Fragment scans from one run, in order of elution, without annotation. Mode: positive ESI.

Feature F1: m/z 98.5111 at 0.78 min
Tall (20-100%): 80.943 / 82.995 / 84.956 / 87.003 / 88.022 / 96.009.

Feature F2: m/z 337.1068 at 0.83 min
Tall (20-100%): 107.070 / 129.058 / 133.088 / 134.086 / 151.092 / 170.976 / 171.137 / 208.901 / 228.916 / 238.901 / 246.933 / 255.873 / 272.881 / 291.916 / 298.090 / 298.333 / 313.145 / 317.017 / 319.289 / 320.288 / 335.217 / 337.108. Medium (5-20%): 324.154 / 325.150.

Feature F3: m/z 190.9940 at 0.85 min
Tall (20-100%): 105.979 / 119.049 / 121.973 / 130.086 / 139.981 / 149.966 / 166.980 / 167.978 / 168.979. Medium (5-20%): 95.086 / 98.954 / 113.056 / 119.083 / 125.987 / 136.949 / 138.979 / 143.992 / 144.961 / 146.047 / 146.990 / 148.968 / 156.004 / 157.089 / 162.008 / 169.979 / 170.052 / 177.975 / 190.993.

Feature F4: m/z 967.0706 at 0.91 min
Tall (20-100%): 83.019 / 454.930 / 456.760 / 607.889 / 621.206 / 677.743 / 708.260 / 709.514 / 797.249 / 848.150 / 863.563 / 895.371 / 922.006 / 923.004 / 923.025. Medium (5-20%): 109.098 / 257.756 / 453.287 / 618.310 / 657.998 / 668.104 / 790.979 / 792.926 / 815.637 / 923.109 / 926.362 / 928.548 / 944.006.

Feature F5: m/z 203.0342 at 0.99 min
Tall (20-100%): 84.963 / 87.046 / 117.932 / 130.065 / 130.084 / 143.997 / 144.064 / 144.995 / 162.005 / 174.985 / 179.109 / 179.128 / 180.016 / 184.079 / 187.112 / 189.128. Medium (5-20%): 97.074 / 127.978 / 175.954 / 183.968 / 186.007.

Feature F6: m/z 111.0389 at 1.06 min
Tall (20-100%): 88.027 / 89.024 / 96.008 / 97.024 / 97.945 / 99.011 / 100.034. Medium (5-20%): 97.129.

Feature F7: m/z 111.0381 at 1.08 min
Tall (20-100%): 82.020 / 87.006 / 88.023 / 90.011 / 97.026 / 99.011 / 100.030. Medium (5-20%): 90.061 / 101.866.

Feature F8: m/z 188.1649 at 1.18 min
Tall (20-100%): 120.980 / 127.976 / 130.088 / 137.982 / 139.984 / 141.981 / 143.997 / 145.953 / 145.972 / 150.965 / 162.013 / 165.981 / 166.983 / 169.125 / 169.974 / 184.122 / 188.163. Medium (5-20%): 138.029. Short (0-5%): 88.016 / 140.078.

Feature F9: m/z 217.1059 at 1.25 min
Tall (20-100%): 125.989 / 136.073 / 155.141 / 159.967 / 161.098 / 173.125 / 176.936 / 182.920 / 194.947 / 196.111 / 199.191 / 201.152 / 205.997 / 217.105. Medium (5-20%): 128.949 / 130.092 / 179.000 / 181.005 / 193.002 / 193.024 / 195.104 / 195.947 / 198.975 / 201.067 / 201.185 / 206.914 / 210.948 / 212.954.

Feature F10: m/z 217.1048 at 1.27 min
Tall (20-100%): 194.940 / 217.103. Medium (5-20%): 85.101 / 105.029 / 123.088 / 131.976 / 146.953 / 152.114 / 161.000 / 161.103 / 166.105 / 173.083 / 176.929 / 177.977 / 192.946 / 199.960 / 212.960. Short (0-5%): 175.956 / 194.962 / 203.873 / 204.874.

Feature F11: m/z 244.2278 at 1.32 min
Tall (20-100%): 97.991 / 159.013 / 159.997 / 162.006 / 165.171 / 166.082 / 180.017 / 185.980 / 186.094 / 186.923 / 192.947 / 194.942 / 204.937 / 204.991 / 210.155 / 219.948 / 221.000 / 222.002 / 226.215 / 227.927 / 244.230. Medium (5-20%): 95.094 / 207.045 / 222.939.

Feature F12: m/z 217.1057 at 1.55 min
Tall (20-100%): 84.958 / 125.985 / 143.095 / 155.144 / 167.053 / 171.008 / 176.932 / 186.933 / 190.981 / 193.003 / 194.946 / 195.942 / 212.967 / 213.838 / 217.108. Medium (5-20%): 166.150 / 195.077 / 204.027.

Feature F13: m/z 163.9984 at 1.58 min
Tall (20-100%): 99.963 / 108.955 / 121.969 / 133.062 / 139.078 / 139.981 / 140.029 / 140.989 / 141.980 / 164.001. Medium (5-20%): 80.946.

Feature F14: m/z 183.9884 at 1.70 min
Tall (20-100%): 84.961 / 97.970 / 97.989 / 100.051 / 113.967 / 117.979 / 123.964 / 125.027 / 125.980 / 126.986 / 127.976 / 131.972 / 138.970 / 141.960 / 141.980 / 142.959 / 143.999 / 149.977 / 154.182 / 158.986 / 159.967 / 161.968 / 162.005 / 164.963 / 165.088 / 167.011 / 173.990 / 183.990.

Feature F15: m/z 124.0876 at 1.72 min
Tall (20-100%): 82.023 / 90.022 / 100.037 / 102.876 / 106.075 / 111.036 / 124.088.

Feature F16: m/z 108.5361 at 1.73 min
Tall (20-100%): 87.002 / 94.023 / 97.027 / 98.993.

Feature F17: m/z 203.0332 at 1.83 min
Tall (20-100%): 93.124 / 97.991 / 127.042 / 139.058 / 139.984 / 141.091 / 143.998 / 158.077 / 159.093 / 159.904 / 161.091 / 162.005 / 162.951 / 166.069 / 178.981 / 180.019 / 180.046. Medium (5-20%): 171.033.

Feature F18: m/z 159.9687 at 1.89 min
Tall (20-100%): 97.970 / 101.948 / 113.958 / 120.971 / 126.042 / 131.979 / 137.989 / 139.051 / 141.957 / 143.995.

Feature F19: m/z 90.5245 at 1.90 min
Tall (20-100%): 77.998 / 79.015 / 88.025. Medium (5-20%): 80.270.

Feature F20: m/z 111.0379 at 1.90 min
Tall (20-100%): 78.996 / 88.021 / 89.995 / 97.029 / 99.015. Medium (5-20%): 91.889 / 99.137 / 109.050.

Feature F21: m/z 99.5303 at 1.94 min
Tall (20-100%): 79.014 / 87.002 / 88.021 / 97.029.

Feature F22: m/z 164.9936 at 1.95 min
Tall (20-100%): 84.959 / 105.035 / 107.018 / 124.090 / 138.990 / 139.983 / 141.981 / 148.013 / 149.082 / 162.005.

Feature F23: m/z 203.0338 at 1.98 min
Tall (20-100%): 84.961 / 101.946 / 116.972 / 125.004 / 125.982 / 134.983 / 142.982 / 143.997 / 145.959 / 157.011 / 160.984 / 162.003 / 162.996 / 180.023 / 181.010 / 181.945 / 183.003 / 186.012 / 189.132 / 199.067. Short (0-5%): 88.943.

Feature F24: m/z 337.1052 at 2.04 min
Tall (20-100%): 158.022 / 234.070 / 332.899 / 337.106. Medium (5-20%): 89.107 / 238.962 / 253.027 / 280.167 / 293.183 / 299.911 / 315.146 / 319.275 / 320.295 / 325.945 / 334.966 / 335.221. Short (0-5%): 101.968 / 151.921 / 207.947.

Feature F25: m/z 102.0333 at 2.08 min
Tall (20-100%): 79.017 / 88.023 / 97.029. Medium (5-20%): 87.994 / 88.100 / 91.030 / 95.086 / 100.032. Short (0-5%): 84.965 / 97.134.

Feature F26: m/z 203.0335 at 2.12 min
Tall (20-100%): 84.956 / 85.068 / 99.042 / 101.057 / 101.954 / 109.100 / 116.975 / 143.995 / 144.102 / 144.991 / 145.008 / 145.053 / 157.997 / 162.004 / 163.004 / 171.968 / 175.021 / 175.956 / 180.014 / 181.959 / 184.978 / 203.034. Medium (5-20%): 95.082 / 178.101 / 178.994. Short (0-5%): 200.247.

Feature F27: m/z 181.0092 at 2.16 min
Tall (20-100%): 98.955 / 105.033 / 108.963 / 112.976 / 121.971 / 138.068 / 139.984 / 140.957 / 141.959 / 157.989 / 158.988 / 159.972 / 162.127 / 163.037 / 181.011. Medium (5-20%): 97.965 / 108.008 / 129.985 / 144.991 / 160.058 / 177.974. Short (0-5%): 165.859.

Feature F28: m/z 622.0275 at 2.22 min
Tall (20-100%): 223.940 / 392.467 / 417.970 / 439.915 / 493.575 / 505.497 / 524.064 / 622.029. Medium (5-20%): 274.925 / 363.104 / 364.063 / 373.044 / 384.867 / 393.970 / 434.867 / 456.006 / 461.888 / 468.096 / 471.535 / 529.338 / 531.366 / 540.997 / 541.298 / 553.256 / 556.468 / 563.035 / 593.962 / 601.037.

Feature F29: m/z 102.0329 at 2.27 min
Tall (20-100%): 79.017 / 88.022 / 97.028. Medium (5-20%): 83.046 / 84.958 / 89.026 / 90.021 / 91.026 / 91.986 / 100.031. Short (0-5%): 89.884.

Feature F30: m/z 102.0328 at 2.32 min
Tall (20-100%): 79.017 / 84.959 / 88.022 / 97.027. Medium (5-20%): 91.027 / 92.003 / 92.097. Short (0-5%): 88.090 / 91.005.

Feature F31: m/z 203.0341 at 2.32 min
Tall (20-100%): 84.956 / 86.954 / 97.990 / 101.950 / 130.084 / 143.998 / 144.993 / 156.100 / 160.976 / 162.004 / 162.995 / 178.109 / 178.981 / 180.016 / 186.845 / 197.011. Medium (5-20%): 156.979 / 200.976.

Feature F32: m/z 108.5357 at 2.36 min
Tall (20-100%): 98.949 / 99.011 / 100.022. Medium (5-20%): 98.097 / 99.893.

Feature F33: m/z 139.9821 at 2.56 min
Tall (20-100%): 79.016 / 116.934 / 123.044 / 139.982. Medium (5-20%): 79.970 / 82.024 / 82.087 / 116.003 / 116.966 / 121.968 / 126.963. Short (0-5%): 81.972.

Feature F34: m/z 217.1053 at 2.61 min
Tall (20-100%): 125.986 / 126.968 / 130.973 / 133.932 / 154.970 / 158.086 / 175.938 / 176.928 / 181.040 / 192.999 / 194.949 / 199.137 / 200.003 / 206.059 / 217.105. Medium (5-20%): 141.001 / 143.994 / 144.025 / 201.143 / 212.957 / 215.025. Short (0-5%): 193.079.

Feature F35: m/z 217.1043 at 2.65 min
Tall (20-100%): 119.003 / 143.087 / 176.936 / 184.073 / 193.008 / 194.943 / 199.132 / 205.121 / 214.087 / 217.105. Medium (5-20%): 172.098 / 197.986. Short (0-5%): 104.138 / 131.967.

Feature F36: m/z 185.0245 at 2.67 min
Tall (20-100%): 98.984 / 116.986 / 117.979 / 125.071 / 125.983 / 127.100 / 141.974 / 142.956 / 143.995 / 155.979 / 158.012 / 161.013 / 161.068 / 162.010 / 164.049. Medium (5-20%): 144.118 / 163.973.

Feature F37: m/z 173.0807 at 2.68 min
Tall (20-100%): 83.052 / 87.045 / 95.082 / 121.098 / 125.983 / 131.931 / 132.002 / 144.002 / 149.939 / 150.016 / 155.037 / 156.101 / 173.080.

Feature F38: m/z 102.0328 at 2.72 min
Tall (20-100%): 79.017 / 88.023 / 89.026 / 97.027 / 100.033. Medium (5-20%): 78.965 / 84.960 / 90.023 / 98.026.

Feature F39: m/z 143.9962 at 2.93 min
Tall (20-100%): 83.021 / 84.956 / 101.946 / 102.067 / 102.971 / 104.004 / 121.969 / 125.988 / 126.946 / 128.967 / 135.951 / 143.997.

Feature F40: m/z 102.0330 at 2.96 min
Tall (20-100%): 79.017 / 88.021. Medium (5-20%): 84.079 / 84.954 / 85.028 / 90.031 / 97.028 / 100.030 / 102.035. Short (0-5%): 100.015 / 100.066.

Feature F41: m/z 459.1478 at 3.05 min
Tall (20-100%): 241.068. Medium (5-20%): 159.064 / 181.051 / 185.113 / 206.980 / 212.082 / 225.049 / 227.931 / 228.003 / 239.126 / 242.066 / 242.294 / 255.069 / 261.945 / 268.112 / 289.184 / 307.040 / 323.217 / 338.861 / 359.971 / 373.960 / 381.040 / 383.228 / 402.457 / 410.039 / 420.096 / 437.926 / 457.316.

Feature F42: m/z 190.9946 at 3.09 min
Tall (20-100%): 130.086 / 139.982 / 149.965 / 167.977 / 169.011. Medium (5-20%): 98.956 / 98.975 / 105.979 / 106.980 / 109.102 / 117.971 / 121.969 / 122.048 / 125.102 / 131.085 / 136.942 / 138.031 / 140.981 / 144.065 / 144.965 / 147.975 / 148.976 / 149.943 / 167.950 / 167.955 / 168.974 / 179.983 / 190.997.

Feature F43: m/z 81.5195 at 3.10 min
Tall (20-100%): 79.015.

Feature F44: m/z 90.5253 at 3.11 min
Tall (20-100%): 88.024. Medium (5-20%): 79.016 / 87.004 / 89.023. Short (0-5%): 87.882.

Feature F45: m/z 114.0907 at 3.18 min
Tall (20-100%): 114.091. Medium (5-20%): 100.985.

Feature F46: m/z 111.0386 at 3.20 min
Tall (20-100%): 87.005 / 88.022 / 89.018 / 90.112 / 91.025 / 97.009 / 97.028 / 99.016 / 106.031 / 108.012 / 109.031. Medium (5-20%): 88.085 / 97.136 / 99.072 / 100.937 / 102.075 / 107.018.

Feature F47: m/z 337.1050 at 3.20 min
Tall (20-100%): 98.985 / 159.060 / 162.094 / 195.026 / 196.863 / 243.023 / 251.086 / 256.890 / 257.917 / 260.969 / 277.097 / 291.337 / 292.873 / 293.878 / 295.202 / 315.954 / 319.232 / 319.285 / 324.235 / 331.836 / 337.107. Medium (5-20%): 159.010 / 263.965. Short (0-5%): 172.106.

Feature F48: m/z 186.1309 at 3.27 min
Tall (20-100%): 84.960 / 97.993 / 98.987 / 99.043 / 99.062 / 102.059 / 119.994 / 125.982 / 127.097 / 128.095 / 143.996 / 144.998 / 145.102 / 146.109 / 159.011 / 162.006 / 163.115 / 164.019 / 164.112 / 165.044 / 165.118 / 167.088 / 167.992 / 169.083 / 173.104 / 175.024 / 181.129 / 186.133.

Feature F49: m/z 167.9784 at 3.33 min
Tall (20-100%): 84.958 / 105.976 / 106.028 / 107.957 / 116.971 / 120.969 / 123.078 / 125.988 / 132.993 / 137.031 / 139.986 / 143.994 / 149.068 / 149.965 / 149.984 / 150.970 / 151.097 / 167.979. Medium (5-20%): 138.993. Short (0-5%): 137.903.

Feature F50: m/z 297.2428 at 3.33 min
Tall (20-100%): 87.045 / 122.972 / 140.999 / 156.168 / 170.846 / 170.903 / 177.095 / 202.047 / 208.068 / 213.980 / 214.079 / 219.041 / 219.936 / 232.013 / 232.922 / 233.906 / 235.911 / 237.009 / 237.137 / 238.760 / 239.083 / 255.911 / 256.907 / 257.019 / 267.255 / 275.251 / 288.880 / 292.939.

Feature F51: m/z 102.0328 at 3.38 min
Tall (20-100%): 79.016 / 88.023 / 97.028. Medium (5-20%): 84.958. Short (0-5%): 79.062 / 88.951.

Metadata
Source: Pan troglodytes
Acquired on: maXis
Preparation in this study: Skin swabs extracted; C18 reversed-phase LC-MS/MS, positive mode, maXis qTOF.
Run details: method: C18 reversed-phase, positive mode, maXis; material: skin swab
Data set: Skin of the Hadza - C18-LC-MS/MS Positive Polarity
